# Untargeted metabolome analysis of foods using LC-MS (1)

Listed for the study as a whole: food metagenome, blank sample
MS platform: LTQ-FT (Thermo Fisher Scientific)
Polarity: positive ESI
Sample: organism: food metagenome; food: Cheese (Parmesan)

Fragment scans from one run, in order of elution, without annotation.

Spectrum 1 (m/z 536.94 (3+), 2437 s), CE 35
263.18 | 9%
609.43 | 7%
633.39 | 3%
674.03 | 100%
714.51 | 2%

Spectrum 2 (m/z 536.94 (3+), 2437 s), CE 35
263.15 | 10%
609.56 | 7%
633.48 | 3%
674.14 | 100%
675.01 | 3%
714.54 | 3%

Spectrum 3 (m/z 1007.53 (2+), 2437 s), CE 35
1036.62 | 7%
1141.03 | 7%
1165.55 | 10%
1850.09 | 9%
1869.71 | 6%
1945.80 | 8%
1949.95 | 7%
1955.61 | 9%
1977.48 | 11%
1986.48 | 6%
1987.92 | 100%
1991.56 | 44%
1995.07 | 74%
1999.54 | 13%

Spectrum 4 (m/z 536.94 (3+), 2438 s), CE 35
263.14 | 10%
609.62 | 7%
633.33 | 4%
674.13 | 100%
675.07 | 4%
714.46 | 3%

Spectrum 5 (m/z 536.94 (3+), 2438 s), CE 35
263.13 | 10%
609.45 | 8%
633.39 | 3%
674.06 | 100%
714.46 | 3%

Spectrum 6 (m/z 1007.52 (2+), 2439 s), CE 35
951.95 | 12%
1871.12 | 23%
1936.52 | 20%
1938.97 | 20%
1952.28 | 14%
1960.68 | 37%
1962.27 | 13%
1974.25 | 13%
1975.00 | 31%
1982.32 | 26%
1988.44 | 15%
1989.66 | 100%
1995.20 | 91%
1999.65 | 31%

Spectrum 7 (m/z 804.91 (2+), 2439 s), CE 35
588.36 | 15%
633.39 | 20%
674.15 | 31%
714.50 | 14%
976.51 | 25%
1003.61 | 16%
1021.64 | 27%
1217.67 | 19%
1218.70 | 16%
1220.72 | 33%
1221.73 | 19%
1346.77 | 100%
1347.74 | 60%
1348.81 | 17%

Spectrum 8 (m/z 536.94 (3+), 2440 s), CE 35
263.23 | 9%
482.11 | 3%
609.39 | 5%
633.38 | 3%
674.14 | 100%
675.03 | 4%
714.50 | 2%

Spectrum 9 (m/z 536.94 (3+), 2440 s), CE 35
263.19 | 11%
481.93 | 3%
609.50 | 7%
633.39 | 3%
674.03 | 100%
714.43 | 3%

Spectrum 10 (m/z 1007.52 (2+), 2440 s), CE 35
1897.20 | 29%
1926.79 | 31%
1941.31 | 68%
1949.69 | 46%
1955.93 | 27%
1959.64 | 29%
1964.19 | 100%
1972.85 | 31%
1974.16 | 93%
1975.07 | 61%
1980.78 | 36%
1984.05 | 27%
1985.36 | 64%
1992.60 | 29%

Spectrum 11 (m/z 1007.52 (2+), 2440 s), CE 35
1868.66 | 6%
1901.65 | 16%
1921.62 | 18%
1942.88 | 6%
1948.54 | 6%
1950.19 | 6%
1963.28 | 6%
1968.12 | 13%
1982.88 | 15%
1984.87 | 5%
1988.79 | 100%
1991.00 | 6%
1993.33 | 9%
1996.18 | 5%

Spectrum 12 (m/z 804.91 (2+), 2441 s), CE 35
263.08 | 13%
588.42 | 11%
633.34 | 13%
674.00 | 12%
751.43 | 11%
976.50 | 20%
1003.52 | 10%
1021.64 | 17%
1217.70 | 17%
1220.68 | 26%
1221.75 | 13%
1346.73 | 100%
1347.86 | 34%
1351.72 | 10%

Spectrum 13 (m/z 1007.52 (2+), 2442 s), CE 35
1085.63 | 11%
1871.74 | 13%
1882.65 | 14%
1902.23 | 14%
1909.20 | 50%
1929.57 | 84%
1935.80 | 14%
1954.72 | 16%
1955.68 | 16%
1970.00 | 11%
1973.33 | 100%
1991.75 | 16%
1994.47 | 20%
1995.55 | 32%

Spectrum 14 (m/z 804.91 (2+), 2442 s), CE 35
263.15 | 19%
588.31 | 19%
633.36 | 16%
674.02 | 29%
858.53 | 12%
976.53 | 25%
1003.61 | 18%
1021.60 | 27%
1217.80 | 23%
1220.66 | 31%
1221.78 | 15%
1346.71 | 100%
1347.71 | 59%
1351.76 | 12%

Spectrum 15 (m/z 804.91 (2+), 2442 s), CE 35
263.20 | 19%
588.37 | 15%
633.35 | 18%
673.87 | 15%
751.39 | 16%
976.62 | 24%
1003.62 | 17%
1021.55 | 23%
1217.72 | 20%
1218.66 | 17%
1220.66 | 42%
1221.70 | 19%
1346.77 | 100%
1347.73 | 76%

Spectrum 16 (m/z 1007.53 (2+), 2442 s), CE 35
810.50 | 57%
811.58 | 42%
859.55 | 51%
923.60 | 74%
962.40 | 50%
966.75 | 51%
1041.80 | 80%
1113.38 | 51%
1115.50 | 71%
1116.59 | 100%
1138.39 | 96%
1232.42 | 55%
1889.03 | 66%
1949.75 | 49%

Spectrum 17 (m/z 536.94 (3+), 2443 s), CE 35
263.20 | 13%
482.28 | 3%
609.62 | 8%
633.33 | 3%
674.12 | 100%
675.02 | 16%
714.50 | 2%

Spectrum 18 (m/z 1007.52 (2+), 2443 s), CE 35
1119.40 | 9%
1901.01 | 7%
1923.23 | 9%
1951.72 | 9%
1962.11 | 100%
1966.88 | 14%
1967.62 | 15%
1974.71 | 26%
1979.58 | 12%
1982.64 | 16%
1991.45 | 39%
1995.21 | 7%
1997.98 | 11%
1999.24 | 10%

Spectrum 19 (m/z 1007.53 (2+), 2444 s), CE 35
992.38 | 33%
1041.69 | 64%
1116.40 | 52%
1138.65 | 37%
1951.82 | 32%
1957.49 | 29%
1971.24 | 27%
1984.45 | 31%
1987.64 | 20%
1989.66 | 20%
1990.85 | 81%
1991.45 | 100%
1993.24 | 40%
1996.54 | 73%

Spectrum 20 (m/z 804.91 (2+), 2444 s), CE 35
263.25 | 12%
588.31 | 14%
633.40 | 21%
674.19 | 30%
714.43 | 15%
751.54 | 12%
976.55 | 21%
977.61 | 12%
1021.48 | 20%
1217.66 | 22%
1220.68 | 27%
1221.70 | 17%
1346.70 | 100%
1347.71 | 56%

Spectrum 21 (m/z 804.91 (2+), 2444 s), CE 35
263.11 | 11%
588.34 | 8%
633.48 | 15%
674.04 | 13%
714.50 | 7%
722.65 | 8%
976.49 | 15%
1003.59 | 8%
1021.65 | 12%
1217.65 | 14%
1218.65 | 8%
1220.74 | 25%
1346.68 | 100%
1347.84 | 27%

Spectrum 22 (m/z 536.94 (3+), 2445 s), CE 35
263.12 | 12%
482.30 | 2%
609.66 | 8%
633.43 | 3%
674.15 | 100%
675.04 | 17%

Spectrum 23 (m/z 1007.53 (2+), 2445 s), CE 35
810.47 | 21%
1041.98 | 19%
1070.61 | 27%
1073.18 | 19%
1091.17 | 19%
1112.98 | 18%
1116.72 | 29%
1119.65 | 21%
1965.84 | 100%
1967.23 | 50%
1984.23 | 26%
1988.16 | 23%
1992.20 | 33%
1994.99 | 25%

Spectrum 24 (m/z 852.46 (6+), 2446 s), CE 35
738.78 | 6%
830.43 | 5%
833.34 | 23%
835.55 | 4%
836.20 | 100%
908.59 | 5%
928.58 | 6%
951.48 | 5%
977.46 | 9%
978.49 | 7%
984.73 | 6%
997.19 | 9%
1080.07 | 4%
1961.78 | 8%

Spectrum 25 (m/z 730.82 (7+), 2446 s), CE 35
684.77 | 18%
691.08 | 22%
691.92 | 13%
707.25 | 27%
714.50 | 20%
716.90 | 100%
790.62 | 20%
831.20 | 20%
855.46 | 22%
880.07 | 13%
883.60 | 20%
908.24 | 12%
908.85 | 13%
1967.34 | 18%

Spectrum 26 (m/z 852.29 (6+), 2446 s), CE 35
830.09 | 4%
833.28 | 22%
836.14 | 100%
837.07 | 5%
908.74 | 5%
928.53 | 6%
948.12 | 4%
951.52 | 6%
977.60 | 11%
978.74 | 5%
984.35 | 6%
997.08 | 8%
1986.15 | 4%
1991.84 | 6%

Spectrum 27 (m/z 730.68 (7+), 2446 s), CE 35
684.62 | 28%
691.20 | 30%
707.29 | 38%
714.36 | 13%
716.85 | 100%
719.82 | 17%
790.62 | 12%
822.73 | 11%
831.36 | 14%
855.59 | 20%
879.96 | 11%
883.76 | 29%
908.39 | 12%
1991.26 | 15%

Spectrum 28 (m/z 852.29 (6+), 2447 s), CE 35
830.16 | 3%
833.30 | 25%
836.15 | 100%
837.21 | 5%
908.54 | 5%
928.47 | 6%
948.28 | 8%
977.38 | 10%
978.30 | 6%
997.13 | 13%
1956.45 | 6%
1960.37 | 4%
1967.82 | 15%
1970.57 | 9%

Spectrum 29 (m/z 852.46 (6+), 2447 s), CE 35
830.28 | 6%
833.23 | 23%
836.17 | 100%
837.18 | 4%
908.48 | 6%
928.65 | 7%
948.08 | 5%
951.62 | 4%
977.61 | 15%
984.46 | 4%
997.13 | 9%
1885.10 | 4%
1976.12 | 25%
1997.51 | 4%

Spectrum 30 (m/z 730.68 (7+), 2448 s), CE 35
684.74 | 25%
690.96 | 20%
691.57 | 15%
703.91 | 15%
707.23 | 38%
716.80 | 100%
719.84 | 20%
855.45 | 23%
883.97 | 26%
908.60 | 28%
1963.10 | 21%
1991.53 | 31%
1993.09 | 40%
1998.69 | 20%

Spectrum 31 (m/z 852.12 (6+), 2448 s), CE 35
833.16 | 27%
836.08 | 100%
837.03 | 7%
908.80 | 9%
928.39 | 5%
948.22 | 8%
977.52 | 10%
978.59 | 4%
984.10 | 6%
997.08 | 11%
1967.88 | 4%
1973.53 | 6%
1978.24 | 5%
1991.80 | 4%

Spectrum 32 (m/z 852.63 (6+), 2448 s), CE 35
830.36 | 5%
833.32 | 23%
836.26 | 100%
908.75 | 7%
928.44 | 6%
948.41 | 6%
977.48 | 14%
978.76 | 5%
984.49 | 5%
997.16 | 11%
1942.52 | 6%
1957.89 | 9%
1993.02 | 4%
1997.82 | 19%

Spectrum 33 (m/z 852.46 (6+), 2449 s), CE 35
830.23 | 4%
833.25 | 24%
836.23 | 100%
908.77 | 5%
928.62 | 7%
951.65 | 5%
970.83 | 3%
974.01 | 4%
977.20 | 3%
977.82 | 11%
984.39 | 4%
997.11 | 11%
1948.26 | 4%
1963.52 | 4%

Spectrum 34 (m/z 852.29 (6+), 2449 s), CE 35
687.80 | 4%
827.53 | 3%
830.35 | 6%
833.23 | 30%
836.12 | 100%
837.40 | 4%
908.82 | 10%
925.26 | 3%
928.65 | 10%
951.55 | 5%
977.61 | 16%
978.57 | 4%
984.35 | 8%
997.11 | 11%

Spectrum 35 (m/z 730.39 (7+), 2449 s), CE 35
493.90 | 15%
684.78 | 26%
691.21 | 25%
703.96 | 15%
707.03 | 25%
707.72 | 19%
714.37 | 21%
716.73 | 100%
717.82 | 16%
790.31 | 19%
855.41 | 22%
883.77 | 43%
890.42 | 14%
908.45 | 38%

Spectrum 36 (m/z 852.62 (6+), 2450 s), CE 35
687.78 | 4%
720.43 | 4%
830.92 | 4%
833.21 | 20%
836.24 | 100%
837.45 | 4%
908.42 | 7%
928.52 | 8%
929.39 | 4%
948.17 | 5%
973.93 | 4%
977.57 | 13%
997.12 | 12%
1900.12 | 4%

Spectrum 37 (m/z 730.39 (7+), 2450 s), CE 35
493.94 | 17%
684.59 | 28%
691.17 | 35%
707.29 | 36%
714.23 | 24%
716.81 | 100%
790.48 | 20%
830.89 | 17%
846.14 | 12%
855.51 | 18%
879.38 | 13%
883.72 | 35%
908.58 | 30%
1992.07 | 26%

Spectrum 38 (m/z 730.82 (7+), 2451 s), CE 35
684.66 | 26%
690.97 | 17%
691.67 | 20%
707.16 | 28%
714.37 | 19%
716.87 | 100%
719.90 | 15%
790.45 | 18%
831.17 | 29%
855.42 | 18%
880.68 | 13%
883.82 | 33%
908.57 | 19%
1931.27 | 29%

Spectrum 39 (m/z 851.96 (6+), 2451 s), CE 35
830.10 | 4%
833.07 | 15%
833.67 | 12%
836.20 | 100%
908.73 | 5%
928.69 | 6%
948.27 | 5%
977.56 | 8%
984.34 | 5%
997.15 | 13%
1861.83 | 4%
1943.92 | 5%
1976.23 | 9%
1999.18 | 16%

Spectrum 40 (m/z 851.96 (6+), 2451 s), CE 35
687.65 | 3%
830.35 | 8%
833.20 | 19%
836.08 | 100%
908.69 | 8%
928.55 | 8%
948.11 | 6%
951.60 | 6%
977.46 | 5%
978.51 | 5%
984.28 | 7%
997.33 | 7%
1949.68 | 7%
1963.94 | 3%

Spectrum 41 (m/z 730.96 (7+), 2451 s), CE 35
681.22 | 17%
684.56 | 25%
690.89 | 25%
691.62 | 26%
707.18 | 38%
714.29 | 23%
716.90 | 100%
790.49 | 27%
855.52 | 27%
880.30 | 20%
883.48 | 25%
884.09 | 26%
908.33 | 19%
1995.98 | 95%

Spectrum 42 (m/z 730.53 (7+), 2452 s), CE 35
684.63 | 20%
690.95 | 21%
691.66 | 13%
707.24 | 33%
714.26 | 15%
716.77 | 100%
719.75 | 18%
830.97 | 19%
846.17 | 14%
855.47 | 17%
880.25 | 15%
883.90 | 34%
908.58 | 25%
1998.00 | 15%

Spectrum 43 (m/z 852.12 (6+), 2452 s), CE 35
687.64 | 5%
830.16 | 6%
833.21 | 32%
836.07 | 100%
836.96 | 4%
908.58 | 9%
928.55 | 14%
948.15 | 7%
951.56 | 8%
977.65 | 10%
978.53 | 6%
984.17 | 6%
997.07 | 12%
1986.79 | 12%

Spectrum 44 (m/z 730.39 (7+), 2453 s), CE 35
684.71 | 22%
691.23 | 28%
707.26 | 38%
714.28 | 13%
716.85 | 100%
790.47 | 17%
815.08 | 12%
855.52 | 15%
880.22 | 13%
883.70 | 19%
884.31 | 13%
908.64 | 18%
1890.94 | 13%
1952.42 | 11%

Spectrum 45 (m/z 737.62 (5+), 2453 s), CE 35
701.95 | 51%
706.39 | 24%
709.92 | 70%
711.98 | 51%
751.42 | 56%
752.44 | 24%
833.19 | 32%
855.31 | 72%
860.13 | 46%
937.60 | 27%
940.33 | 30%
946.07 | 100%
946.85 | 22%
1030.04 | 22%

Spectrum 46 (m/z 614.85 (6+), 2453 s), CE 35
588.85 | 27%
590.67 | 43%
593.48 | 67%
596.80 | 19%
677.14 | 22%
705.60 | 44%
708.47 | 18%
709.84 | 100%
710.61 | 25%
711.90 | 88%
715.59 | 20%
734.75 | 28%
1968.74 | 34%
1978.56 | 34%

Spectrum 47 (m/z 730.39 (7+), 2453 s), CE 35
684.46 | 22%
691.30 | 33%
707.18 | 32%
714.44 | 19%
716.81 | 100%
774.12 | 11%
790.41 | 17%
831.11 | 12%
855.47 | 14%
880.00 | 17%
883.59 | 26%
884.27 | 12%
908.52 | 32%
1952.22 | 12%

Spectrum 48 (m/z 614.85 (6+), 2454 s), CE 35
588.71 | 23%
590.58 | 38%
593.40 | 61%
596.67 | 19%
604.68 | 31%
701.68 | 18%
705.59 | 27%
708.33 | 16%
709.94 | 100%
711.90 | 75%
715.56 | 16%
734.59 | 15%
763.62 | 15%
1999.93 | 60%

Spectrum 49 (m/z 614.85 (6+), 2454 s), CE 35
425.82 | 19%
568.35 | 23%
588.93 | 16%
590.64 | 36%
593.46 | 55%
604.71 | 18%
689.42 | 26%
697.42 | 20%
701.99 | 21%
705.65 | 45%
709.88 | 79%
711.82 | 100%
734.60 | 30%
827.30 | 20%

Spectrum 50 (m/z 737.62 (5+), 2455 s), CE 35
701.84 | 53%
710.00 | 81%
711.93 | 77%
751.40 | 39%
833.38 | 40%
855.61 | 61%
860.59 | 41%
913.63 | 33%
939.99 | 30%
946.06 | 100%
1977.80 | 32%
1982.32 | 48%
1990.01 | 35%
1996.27 | 32%

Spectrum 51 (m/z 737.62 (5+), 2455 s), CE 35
701.82 | 43%
705.62 | 36%
709.88 | 69%
711.73 | 46%
751.32 | 49%
855.43 | 49%
859.81 | 30%
860.46 | 25%
889.53 | 28%
937.76 | 25%
946.13 | 100%
1030.24 | 26%
1950.96 | 28%
1964.19 | 27%

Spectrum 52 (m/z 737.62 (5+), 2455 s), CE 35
701.88 | 47%
705.50 | 28%
710.07 | 63%
712.14 | 46%
751.49 | 47%
833.24 | 39%
855.33 | 69%
860.47 | 32%
889.62 | 38%
935.17 | 25%
940.28 | 25%
946.09 | 100%
979.36 | 22%
1996.84 | 23%

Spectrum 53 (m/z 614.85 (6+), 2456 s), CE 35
564.74 | 23%
588.82 | 25%
590.60 | 63%
593.50 | 64%
666.72 | 29%
677.19 | 24%
684.56 | 29%
705.58 | 58%
709.69 | 93%
710.31 | 58%
711.89 | 100%
715.68 | 25%
734.60 | 37%
902.37 | 27%

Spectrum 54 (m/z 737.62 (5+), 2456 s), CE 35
701.89 | 49%
709.89 | 52%
711.82 | 100%
726.03 | 26%
751.38 | 62%
827.75 | 27%
855.59 | 65%
859.48 | 26%
860.35 | 60%
889.36 | 26%
937.65 | 45%
945.88 | 85%
946.73 | 34%
979.11 | 33%

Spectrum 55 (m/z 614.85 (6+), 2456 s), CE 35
588.69 | 29%
590.70 | 30%
593.41 | 58%
596.72 | 20%
701.72 | 22%
705.60 | 29%
708.23 | 18%
709.80 | 100%
711.88 | 85%
715.55 | 19%
734.55 | 18%
1929.85 | 45%
1951.02 | 29%
1990.00 | 27%

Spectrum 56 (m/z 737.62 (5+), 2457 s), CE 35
701.94 | 47%
710.00 | 62%
711.83 | 48%
751.49 | 45%
833.19 | 39%
855.44 | 68%
860.07 | 48%
937.62 | 34%
940.29 | 46%
946.05 | 100%
1939.98 | 46%
1947.45 | 40%
1962.99 | 38%
1979.06 | 41%

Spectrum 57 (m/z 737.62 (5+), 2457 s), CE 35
701.76 | 61%
705.84 | 42%
709.76 | 42%
710.42 | 32%
711.99 | 65%
725.76 | 31%
751.47 | 57%
833.20 | 32%
855.30 | 69%
860.16 | 100%
913.78 | 46%
937.80 | 34%
945.91 | 77%
946.61 | 57%

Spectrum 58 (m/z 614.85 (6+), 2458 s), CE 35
425.73 | 17%
588.75 | 21%
590.65 | 44%
593.42 | 45%
604.87 | 19%
686.96 | 21%
701.98 | 22%
705.11 | 30%
705.97 | 20%
710.05 | 100%
711.86 | 100%
715.57 | 23%
730.25 | 23%
734.57 | 24%

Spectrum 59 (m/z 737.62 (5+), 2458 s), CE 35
701.59 | 62%
705.40 | 31%
709.99 | 58%
711.81 | 100%
751.45 | 54%
855.35 | 92%
859.52 | 44%
860.47 | 47%
889.52 | 31%
913.64 | 36%
937.80 | 34%
940.21 | 29%
945.87 | 75%
946.72 | 50%

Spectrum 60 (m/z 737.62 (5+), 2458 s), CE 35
701.85 | 89%
705.37 | 39%
709.95 | 56%
711.49 | 73%
712.09 | 52%
751.46 | 65%
855.55 | 89%
860.53 | 86%
937.50 | 39%
945.89 | 100%
946.49 | 82%
1958.18 | 48%
1962.84 | 63%
1993.57 | 48%

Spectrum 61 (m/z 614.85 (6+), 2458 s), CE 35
588.69 | 30%
590.68 | 34%
593.40 | 66%
596.68 | 17%
686.37 | 21%
701.80 | 19%
705.68 | 22%
710.02 | 100%
711.59 | 49%
712.21 | 70%
734.59 | 31%
902.49 | 20%
1966.60 | 20%
1975.34 | 30%

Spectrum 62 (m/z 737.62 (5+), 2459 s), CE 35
701.71 | 41%
709.85 | 57%
711.84 | 60%
751.51 | 42%
827.43 | 25%
833.30 | 28%
855.35 | 57%
859.79 | 26%
860.46 | 27%
889.49 | 25%
908.24 | 26%
937.49 | 26%
940.33 | 38%
945.98 | 100%

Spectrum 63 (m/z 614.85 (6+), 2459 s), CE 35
588.76 | 24%
590.61 | 47%
593.54 | 56%
684.78 | 17%
705.57 | 24%
708.57 | 19%
710.03 | 100%
712.04 | 86%
734.64 | 18%
763.44 | 16%
902.94 | 16%
1965.95 | 24%
1974.69 | 28%
1987.12 | 17%

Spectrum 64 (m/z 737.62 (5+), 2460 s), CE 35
701.77 | 42%
706.40 | 23%
709.85 | 64%
711.81 | 61%
751.47 | 46%
833.15 | 32%
855.34 | 67%
859.70 | 38%
860.58 | 38%
889.47 | 24%
913.60 | 26%
937.56 | 34%
946.01 | 100%
1030.42 | 30%

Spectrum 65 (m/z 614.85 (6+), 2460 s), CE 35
568.21 | 16%
588.75 | 32%
590.60 | 29%
593.39 | 56%
666.79 | 17%
677.21 | 25%
689.21 | 19%
705.52 | 28%
708.27 | 19%
709.93 | 100%
711.92 | 76%
734.63 | 28%
827.56 | 17%
1975.41 | 34%

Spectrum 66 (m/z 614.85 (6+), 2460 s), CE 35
568.04 | 19%
588.68 | 17%
590.57 | 27%
593.43 | 71%
606.35 | 14%
666.93 | 22%
689.40 | 17%
705.46 | 15%
709.75 | 78%
710.53 | 47%
711.97 | 100%
715.55 | 15%
730.13 | 17%
1983.51 | 21%

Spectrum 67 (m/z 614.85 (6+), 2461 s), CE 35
425.97 | 18%
588.79 | 25%
590.64 | 34%
593.41 | 56%
684.69 | 18%
689.61 | 20%
705.48 | 29%
710.09 | 100%
711.89 | 94%
715.47 | 22%
734.72 | 28%
1871.69 | 26%
1962.40 | 18%
1981.17 | 39%

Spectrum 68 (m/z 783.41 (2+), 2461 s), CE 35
244.22 | 8%
507.30 | 3%
530.38 | 8%
643.70 | 6%
652.48 | 100%
710.59 | 7%
734.13 | 4%
816.56 | 3%
1059.59 | 41%
1060.64 | 19%
1303.68 | 8%
1304.77 | 3%
1322.65 | 76%
1323.73 | 13%

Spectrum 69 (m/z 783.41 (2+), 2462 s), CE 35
244.11 | 8%
507.22 | 3%
530.60 | 7%
644.08 | 4%
652.59 | 100%
653.49 | 3%
711.12 | 4%
1059.60 | 27%
1060.60 | 22%
1061.75 | 6%
1303.68 | 5%
1304.73 | 5%
1322.66 | 51%
1323.74 | 31%

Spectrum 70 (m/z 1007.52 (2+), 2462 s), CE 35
891.61 | 14%
990.04 | 19%
1068.09 | 19%
1917.08 | 30%
1918.33 | 31%
1924.77 | 56%
1948.89 | 21%
1956.64 | 20%
1962.18 | 42%
1964.43 | 12%
1978.44 | 14%
1983.99 | 21%
1985.37 | 72%
1996.42 | 100%

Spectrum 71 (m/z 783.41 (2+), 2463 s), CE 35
244.19 | 9%
507.16 | 4%
530.48 | 8%
644.11 | 4%
652.47 | 100%
710.45 | 6%
734.20 | 3%
816.44 | 3%
1059.58 | 40%
1060.61 | 18%
1209.62 | 3%
1303.61 | 7%
1322.71 | 73%
1323.79 | 15%

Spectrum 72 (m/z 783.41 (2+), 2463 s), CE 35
244.16 | 8%
479.29 | 3%
507.24 | 3%
530.29 | 4%
652.63 | 100%
710.73 | 8%
734.23 | 3%
1059.60 | 28%
1060.61 | 25%
1061.59 | 5%
1303.57 | 4%
1304.67 | 5%
1322.70 | 47%
1323.71 | 31%

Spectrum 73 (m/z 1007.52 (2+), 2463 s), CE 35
941.69 | 13%
1722.36 | 26%
1831.16 | 25%
1940.09 | 13%
1956.98 | 13%
1963.36 | 37%
1969.65 | 100%
1972.33 | 19%
1973.82 | 24%
1979.73 | 15%
1992.94 | 15%
1994.43 | 71%
1997.98 | 15%
1999.19 | 31%

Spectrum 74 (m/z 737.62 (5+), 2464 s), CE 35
701.79 | 55%
709.70 | 54%
711.90 | 85%
730.10 | 40%
751.45 | 41%
752.56 | 33%
827.72 | 31%
855.12 | 57%
860.09 | 48%
889.38 | 37%
940.07 | 34%
945.96 | 56%
946.68 | 68%
1991.90 | 100%

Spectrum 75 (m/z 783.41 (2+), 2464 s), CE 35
244.11 | 9%
507.23 | 5%
530.52 | 9%
652.48 | 100%
695.45 | 4%
710.46 | 6%
733.93 | 3%
768.70 | 4%
1059.59 | 36%
1060.61 | 20%
1303.67 | 11%
1304.74 | 4%
1322.70 | 73%
1323.84 | 14%

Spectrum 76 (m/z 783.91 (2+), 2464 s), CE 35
244.09 | 9%
530.51 | 6%
643.76 | 5%
652.62 | 100%
653.54 | 5%
710.73 | 10%
734.29 | 5%
1059.62 | 31%
1060.59 | 21%
1061.70 | 5%
1303.72 | 4%
1304.80 | 6%
1322.72 | 57%
1323.73 | 33%

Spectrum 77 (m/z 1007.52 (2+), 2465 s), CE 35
1852.46 | 31%
1857.75 | 25%
1923.34 | 15%
1949.94 | 100%
1958.06 | 28%
1961.07 | 15%
1962.76 | 23%
1971.67 | 17%
1976.44 | 38%
1978.92 | 20%
1992.77 | 38%
1994.86 | 44%
1996.00 | 16%
1997.63 | 34%

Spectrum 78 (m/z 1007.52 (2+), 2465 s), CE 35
1860.60 | 38%
1890.76 | 64%
1899.22 | 78%
1925.66 | 35%
1928.45 | 46%
1949.10 | 63%
1954.93 | 78%
1956.93 | 54%
1966.03 | 100%
1975.24 | 60%
1976.57 | 38%
1977.70 | 70%
1983.66 | 87%
1985.42 | 34%

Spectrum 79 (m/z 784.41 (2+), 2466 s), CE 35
244.14 | 13%
530.62 | 12%
643.77 | 9%
652.46 | 100%
653.08 | 71%
710.63 | 6%
1059.57 | 43%
1060.62 | 35%
1061.60 | 13%
1303.68 | 7%
1304.76 | 8%
1322.67 | 70%
1323.73 | 51%
1324.76 | 16%

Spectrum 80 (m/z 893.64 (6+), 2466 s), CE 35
751.47 | 10%
828.67 | 4%
833.45 | 7%
854.83 | 4%
874.85 | 23%
877.85 | 100%
903.06 | 13%
922.66 | 29%
978.13 | 5%
1003.20 | 15%
1025.63 | 6%
1086.74 | 7%
1110.46 | 9%
1111.42 | 5%

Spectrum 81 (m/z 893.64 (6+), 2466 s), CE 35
751.48 | 13%
833.24 | 10%
874.81 | 33%
877.28 | 7%
877.90 | 100%
903.10 | 10%
922.65 | 28%
1003.01 | 20%
1025.42 | 7%
1086.72 | 7%
1110.33 | 7%
1931.69 | 6%
1968.15 | 9%
1986.56 | 6%

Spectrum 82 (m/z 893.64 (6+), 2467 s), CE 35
751.52 | 7%
833.29 | 7%
854.74 | 6%
872.23 | 4%
874.46 | 6%
875.07 | 14%
877.94 | 100%
903.14 | 13%
922.60 | 26%
978.14 | 6%
997.53 | 5%
1003.17 | 14%
1110.51 | 8%
1989.51 | 5%

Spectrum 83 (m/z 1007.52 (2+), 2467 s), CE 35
990.43 | 11%
1108.19 | 12%
1115.19 | 10%
1138.30 | 9%
1742.05 | 10%
1879.46 | 13%
1930.85 | 17%
1962.61 | 13%
1979.44 | 17%
1983.04 | 13%
1988.49 | 31%
1989.65 | 90%
1993.32 | 100%
1996.27 | 57%

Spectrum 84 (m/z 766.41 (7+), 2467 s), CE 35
733.40 | 4%
745.35 | 5%
749.99 | 20%
751.37 | 7%
752.68 | 100%
802.81 | 5%
833.45 | 5%
883.26 | 12%
902.85 | 13%
978.47 | 3%
1003.14 | 6%
1959.35 | 5%
1974.28 | 13%
1994.67 | 5%

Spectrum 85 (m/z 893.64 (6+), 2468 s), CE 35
627.06 | 5%
751.49 | 9%
833.24 | 9%
874.96 | 21%
877.91 | 100%
903.05 | 9%
922.13 | 6%
922.75 | 26%
1002.87 | 12%
1003.56 | 7%
1005.74 | 6%
1025.73 | 8%
1110.40 | 6%
1998.25 | 5%

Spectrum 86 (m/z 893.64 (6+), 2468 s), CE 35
751.48 | 9%
833.17 | 7%
854.43 | 6%
869.31 | 8%
874.92 | 20%
877.82 | 100%
878.95 | 5%
903.04 | 13%
922.52 | 16%
1003.11 | 18%
1005.98 | 6%
1025.52 | 7%
1086.79 | 6%
1110.38 | 11%

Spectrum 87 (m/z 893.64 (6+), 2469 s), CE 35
751.49 | 10%
833.14 | 9%
869.33 | 7%
871.84 | 10%
875.00 | 29%
877.27 | 6%
877.93 | 100%
903.26 | 13%
922.21 | 6%
922.86 | 30%
1003.16 | 17%
1006.13 | 9%
1086.87 | 6%
1110.65 | 10%

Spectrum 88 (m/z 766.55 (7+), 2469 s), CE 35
731.44 | 3%
745.46 | 4%
747.28 | 4%
749.97 | 18%
751.42 | 6%
752.70 | 100%
802.63 | 4%
833.80 | 4%
854.92 | 4%
856.08 | 3%
883.22 | 12%
899.47 | 4%
902.36 | 5%
903.10 | 11%

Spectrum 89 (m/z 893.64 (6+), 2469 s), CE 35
751.49 | 13%
833.32 | 7%
852.92 | 9%
854.69 | 10%
860.14 | 8%
874.76 | 32%
877.76 | 100%
903.00 | 16%
922.53 | 35%
978.42 | 9%
1003.03 | 21%
1019.48 | 7%
1110.85 | 13%
1952.93 | 24%

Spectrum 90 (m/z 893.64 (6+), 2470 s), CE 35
751.37 | 8%
833.08 | 8%
869.14 | 5%
874.90 | 23%
877.89 | 100%
903.23 | 8%
922.44 | 20%
923.21 | 6%
1002.96 | 16%
1003.74 | 7%
1019.12 | 6%
1025.59 | 8%
1110.58 | 8%
1946.72 | 6%

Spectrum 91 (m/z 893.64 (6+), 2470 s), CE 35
751.49 | 10%
869.22 | 8%
874.89 | 37%
877.82 | 100%
902.98 | 10%
922.68 | 40%
978.43 | 6%
1002.94 | 10%
1086.77 | 6%
1110.35 | 8%
1955.58 | 8%
1963.44 | 8%
1998.70 | 52%
1999.72 | 7%
